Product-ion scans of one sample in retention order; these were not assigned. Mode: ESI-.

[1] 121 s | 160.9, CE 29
160.8; 138
146.9; 31
143.0; 77
132.7; 234
130.9; 222
129.9; 46
116.8; 999
114.7; 45
112.7; 85
100.9; 183
98.9; 37
96.9; 32
88.8; 66
86.7; 24
82.8; 42
72.8; 117
58.8; 27

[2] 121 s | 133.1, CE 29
132.9; 999
114.7; 16

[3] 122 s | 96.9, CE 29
96.7; 999
52.7; 25

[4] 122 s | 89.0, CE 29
88.8; 999
76.9; 1
74.9; 8

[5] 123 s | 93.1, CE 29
92.8; 999
74.0; 4

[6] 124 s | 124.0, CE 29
123.9; 232
104.9; 159
103.8; 61
92.8; 41
91.7; 36
79.9; 524
79.2; 263
61.6; 999

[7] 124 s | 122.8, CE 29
122.9; 999
106.0; 23
105.0; 35
79.0; 15
77.9; 62
59.9; 29
59.0; 52

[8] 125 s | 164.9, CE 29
164.8; 127
151.0; 25
148.9; 72
147.9; 104
147.0; 999
136.9; 109
136.2; 83
132.9; 45
132.0; 21
120.9; 52
101.8; 121
100.8; 25
74.9; 31
73.8; 56
71.8; 25

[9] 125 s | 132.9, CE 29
132.9; 999
115.0; 17

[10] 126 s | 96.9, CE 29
96.6; 999
52.8; 25

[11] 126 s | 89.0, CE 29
88.8; 999
70.9; 1
59.0; 1

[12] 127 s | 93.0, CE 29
92.7; 999
62.0; 1

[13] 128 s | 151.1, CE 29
150.9; 999
137.0; 24
135.8; 214
134.0; 33
132.8; 212
132.0; 26
130.9; 29
123.7; 29
123.0; 18
121.8; 62
120.9; 12
118.9; 74
112.9; 14
108.9; 15
107.8; 54
106.7; 81
100.9; 12
99.9; 57
98.8; 62
88.8; 22
59.8; 15
58.5; 17

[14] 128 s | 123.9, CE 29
123.8; 294
104.8; 104
103.9; 31
91.9; 25
79.7; 567
79.0; 110
61.6; 999
59.8; 47

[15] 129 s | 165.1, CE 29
164.9; 120
151.0; 54
149.0; 89
147.9; 91
146.8; 999
137.0; 198
135.9; 47
133.0; 59
120.9; 58
117.8; 21
102.9; 25
101.9; 95
101.0; 36
74.8; 30
73.8; 47

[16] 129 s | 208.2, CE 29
207.9; 26
190.0; 75
188.9; 31
165.0; 69
164.0; 999
162.9; 22
145.9; 80
144.9; 40
120.9; 112
119.9; 197
118.9; 42

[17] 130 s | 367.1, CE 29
193.0; 61
192.1; 24
190.9; 999
172.9; 21

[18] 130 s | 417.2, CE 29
207.9; 999

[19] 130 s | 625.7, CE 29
606.4; 30
593.6; 22
582.1; 59
581.3; 30
580.1; 27
554.6; 26
537.6; 28
522.4; 26
521.4; 49
510.7; 27
478.5; 22
447.1; 32
417.3; 78
416.3; 468
415.4; 999
414.3; 292
381.4; 27
328.1; 32
307.2; 22
208.2; 35
191.3; 22

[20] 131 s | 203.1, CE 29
202.9; 40
185.9; 104
173.0; 33
160.0; 56
158.9; 999
141.9; 104
115.9; 277

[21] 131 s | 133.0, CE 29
132.8; 999
114.9; 28
113.9; 1
88.9; 1

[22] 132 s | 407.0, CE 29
203.0; 999

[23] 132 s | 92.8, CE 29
92.8; 999
90.0; 1
76.0; 1
73.9; 8
60.9; 10

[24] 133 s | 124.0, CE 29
123.9; 244
105.9; 24
104.9; 134
103.8; 22
91.8; 33
79.5; 747
61.7; 999

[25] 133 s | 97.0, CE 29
96.7; 999
64.9; 1
52.7; 23

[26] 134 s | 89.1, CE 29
88.8; 999
70.9; 2

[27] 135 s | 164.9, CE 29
165.0; 127
149.0; 101
148.0; 100
146.9; 999
136.8; 201
135.8; 62
132.7; 42
131.8; 25
120.9; 77
118.9; 24
103.0; 48
101.9; 120
100.8; 61
92.8; 35
86.7; 22
75.9; 23
74.8; 43
73.9; 81
71.8; 29
60.7; 23

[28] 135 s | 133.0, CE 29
132.9; 999
114.9; 19

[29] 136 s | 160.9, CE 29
160.9; 222
146.8; 33
144.0; 28
142.9; 100
132.8; 223
130.9; 193
116.8; 999
114.7; 56
112.8; 112
102.7; 30
100.8; 150
98.8; 24
97.9; 28
96.8; 65
88.8; 93
82.8; 36
72.8; 92
70.8; 29
58.7; 36

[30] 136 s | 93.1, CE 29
92.9; 999
91.9; 128

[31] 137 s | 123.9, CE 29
123.7; 324
105.8; 41
104.9; 125
103.8; 48
79.7; 703
79.1; 177
61.7; 999
59.7; 32

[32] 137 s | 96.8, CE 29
96.7; 999
52.7; 35

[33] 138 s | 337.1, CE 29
172.8; 999
163.0; 62

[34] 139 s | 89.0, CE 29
88.8; 999
87.9; 286

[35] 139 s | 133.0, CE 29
132.9; 999
114.7; 23

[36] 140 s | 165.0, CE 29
164.9; 132
151.0; 33
148.8; 129
147.8; 96
146.9; 999
136.9; 263
135.9; 72
133.0; 83
131.9; 27
121.0; 115
119.9; 25
118.0; 33
110.0; 23
105.9; 23
102.8; 40
101.8; 119
101.0; 66
92.8; 41
86.9; 25
74.8; 61
73.8; 51
71.8; 26

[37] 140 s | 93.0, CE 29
92.8; 999
73.9; 4
72.9; 6

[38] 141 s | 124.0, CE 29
123.8; 256
104.9; 114
103.9; 63
92.9; 23
91.8; 37
79.8; 686
79.1; 117
61.7; 999

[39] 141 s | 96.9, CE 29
96.7; 999
52.7; 23

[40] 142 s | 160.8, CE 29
161.0; 147
146.9; 26
142.6; 96
132.8; 307
130.9; 261
129.8; 22
128.8; 32
116.9; 999
116.3; 102
114.9; 23
112.9; 99
102.7; 42
100.8; 126
97.0; 29
88.8; 77
84.7; 43
82.6; 29
72.9; 103
58.8; 60

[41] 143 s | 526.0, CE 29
508.2; 34
466.0; 123
408.2; 999
406.2; 54
390.2; 38

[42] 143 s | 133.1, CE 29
132.9; 999
114.8; 27
88.9; 8

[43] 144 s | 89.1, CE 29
88.8; 999
87.8; 224

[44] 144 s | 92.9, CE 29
92.7; 999
92.0; 169

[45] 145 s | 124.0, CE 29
123.8; 288
105.9; 25
104.8; 130
103.7; 28
91.8; 39
90.9; 20
79.5; 735
61.8; 999
60.9; 20
59.8; 39

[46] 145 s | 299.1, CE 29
282.1; 27
281.1; 37
254.1; 28
179.0; 999
178.3; 96
160.9; 482
148.9; 131
142.9; 635
130.9; 234
124.8; 99
118.8; 796
112.9; 491
106.8; 46
100.8; 243
88.9; 365
86.9; 46

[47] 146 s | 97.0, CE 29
96.8; 999
52.7; 33

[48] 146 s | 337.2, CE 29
190.9; 999
172.9; 100
163.0; 77

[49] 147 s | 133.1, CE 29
133.0; 999
114.9; 20
88.9; 7

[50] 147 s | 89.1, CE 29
88.7; 999
70.9; 1

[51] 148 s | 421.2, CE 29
277.0; 999

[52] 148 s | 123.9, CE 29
123.9; 324
105.8; 28
104.8; 145
104.0; 30
92.9; 21
91.9; 25
90.9; 26
79.6; 865
61.7; 999
59.6; 51

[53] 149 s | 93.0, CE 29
92.8; 999
77.0; 1
62.0; 1

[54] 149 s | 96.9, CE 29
96.7; 999
52.8; 25

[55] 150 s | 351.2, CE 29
334.1; 27
333.1; 214
267.0; 43
250.0; 93
249.0; 999
231.0; 82
175.0; 35
112.8; 99

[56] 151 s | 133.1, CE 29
132.9; 999
114.8; 28

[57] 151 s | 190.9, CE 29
190.9; 95
176.9; 44
175.8; 999

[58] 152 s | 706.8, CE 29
687.5; 27
678.6; 21
674.5; 50
673.5; 118
672.8; 35
662.3; 76
631.4; 41
545.2; 187
544.3; 131
532.1; 59
525.5; 126
515.0; 41
513.0; 45
415.8; 45
352.1; 507
351.1; 999
334.1; 36
312.1; 56
310.9; 52
299.5; 52

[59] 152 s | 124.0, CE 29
123.8; 271
105.0; 154
103.8; 54
92.6; 25
91.7; 51
79.6; 918
61.8; 999
59.8; 38

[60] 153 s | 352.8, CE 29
190.9; 999

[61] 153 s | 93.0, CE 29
92.8; 999
72.9; 2
71.9; 2

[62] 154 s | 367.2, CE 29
192.9; 65
190.9; 999
172.9; 22

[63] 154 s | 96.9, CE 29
96.6; 999
66.9; 1
52.7; 21
51.9; 1

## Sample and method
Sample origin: Nicotiana tabacum
This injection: strain: White Burley; material: leaf; method: LC-MS negative ion mode, Thermo LTQ
Study: M-CMV infected Nicotiana tabacum
